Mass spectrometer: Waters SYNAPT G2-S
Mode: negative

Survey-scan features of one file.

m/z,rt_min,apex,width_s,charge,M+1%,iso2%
530.864,13.77,4.4e2,12,-,-,-
310.930,13.79,2.8e3,22,1,10,-
284.931,13.81,3.7e2,10,-,-,-
586.855,13.82,5.5e2,23,-,-,-
670.814,13.82,3.6e2,11,-,-,-
323.220,13.82,3.6e2,7,-,-,-
654.845,13.82,3.4e2,22,-,-,-
450.881,13.84,8.9e2,13,-,-,-
268.868,13.84,7.5e2,12,-,-,-
518.869,13.84,6.5e2,12,-,-,-
398.886,13.84,5.1e2,24,-,-,-
360.912,13.86,5.3e2,11,-,-,-
396.890,13.87,1.2e3,23,-,-,-
536.841,13.87,4.5e2,11,-,-,-
286.873,13.87,3.8e2,7,-,-,-
154.947,13.87,3.4e2,10,-,-,-
400.866,13.89,5.8e2,11,-,-,-
468.854,13.89,4.9e2,10,-,-,-
404.843,13.89,4.8e2,11,-,-,-
292.925,13.91,5.9e2,7,-,-,-
382.894,13.91,5.5e2,12,-,-,-
178.933,13.91,3.7e2,12,-,-,-
397.860,13.91,3.6e2,10,-,-,-
224.938,13.94,8.7e2,13,-,-,-
200.881,13.94,8.0e2,13,-,-,-
332.880,13.94,7.1e2,10,-,-,-
208.961,13.94,5.5e2,20,-,-,-
580.838,13.94,4.0e2,11,-,-,-
218.982,13.94,3.7e2,10,-,-,-
648.827,13.94,3.5e2,11,-,-,-
512.851,13.95,7.1e2,9,-,-,-
576.862,13.95,5.7e2,6,-,-,-
526.849,13.95,5.5e2,9,-,-,-
328.903,13.97,1.5e3,20,-,-,-
462.838,13.97,9.1e2,9,-,-,-
330.899,13.97,7.1e2,10,-,-,-
152.916,13.97,5.7e2,6,-,-,-
476.832,13.97,5.5e2,7,-,-,-
530.825,13.97,5.3e2,10,-,-,-
334.875,13.97,5.1e2,8,-,-,-
160.977,13.97,4.8e2,20,-,-,-
802.560,13.97,4.3e2,8,-,-,-
198.901,13.97,4.1e2,6,-,-,-
546.789,13.97,4.0e2,13,-,-,-
484.818,13.97,3.4e2,15,-,-,-
458.860,13.99,1.5e3,8,-,-,-
146.924,13.99,1.2e3,8,-,-,-
260.916,13.99,1.0e3,9,-,-,-
308.905,13.99,9.8e2,8,-,-,-
394.850,13.99,9.2e2,7,-,-,-
114.989,13.99,9.2e2,7,-,-,-
196.906,13.99,8.4e2,8,-,-,-
526.847,13.99,8.4e2,11,-,-,-
392.868,13.99,6.1e2,7,-,-,-
278.914,13.99,6.0e2,13,-,-,-
522.827,13.99,5.9e2,5,-,-,-
104.929,13.99,5.6e2,4,-,-,-
512.806,13.99,5.2e2,5,-,-,-
566.759,13.99,5.2e2,4,-,-,-
257.919,13.99,5.1e2,6,-,-,-
478.828,13.99,4.5e2,5,-,-,-
396.847,13.99,4.5e2,12,-,-,-
656.805,13.99,4.4e2,8,-,-,-
674.775,13.99,4.2e2,8,-,-,-
282.873,13.99,4.1e2,5,-,-,-
544.820,13.99,4.1e2,14,-,-,-
262.911,13.99,4.0e2,8,-,-,-
159.980,13.99,4.0e2,6,-,-,-
312.882,13.99,3.5e2,8,-,-,-
342.854,14.01,3.0e3,4,-,-,-
346.832,14.01,2.9e3,4,-,-,-
192.929,14.01,2.9e3,5,-,-,-
232.891,14.01,2.7e3,4,-,-,-
324.882,14.01,2.6e3,5,-,-,-
288.936,14.01,2.4e3,7,1,23,21
319.889,14.01,2.3e3,5,-,-,-
252.861,14.01,2.3e3,4,-,-,-
189.932,14.01,2.2e3,4,-,-,-
268.874,14.01,2.0e3,4,-,-,-
250.864,14.01,2.0e3,5,-,-,-
276.881,14.01,1.9e3,5,-,-,-
326.863,14.01,1.8e3,7,-,-,-
312.863,14.01,1.8e3,4,-,-,-
470.816,14.01,1.7e3,4,-,-,-
158.979,14.01,1.6e3,6,-,-,-
538.803,14.01,1.6e3,4,-,-,-
540.800,14.01,1.6e3,3,-,-,-
390.873,14.01,1.6e3,7,-,-,-
452.843,14.01,1.5e3,5,-,-,-
314.860,14.01,1.5e3,6,-,-,-
270.870,14.01,1.5e3,4,1,17,-
337.861,14.01,1.4e3,6,-,-,-
278.897,14.01,1.3e3,6,-,-,-
520.830,14.01,1.3e3,7,-,-,-
472.813,14.01,1.2e3,4,-,-,-
234.887,14.01,1.2e3,4,-,-,-
194.924,14.01,1.2e3,5,-,-,-
222.870,14.01,1.1e3,3,-,-,-
254.857,14.01,1.1e3,4,-,-,-
344.853,14.01,1.1e3,4,-,-,-
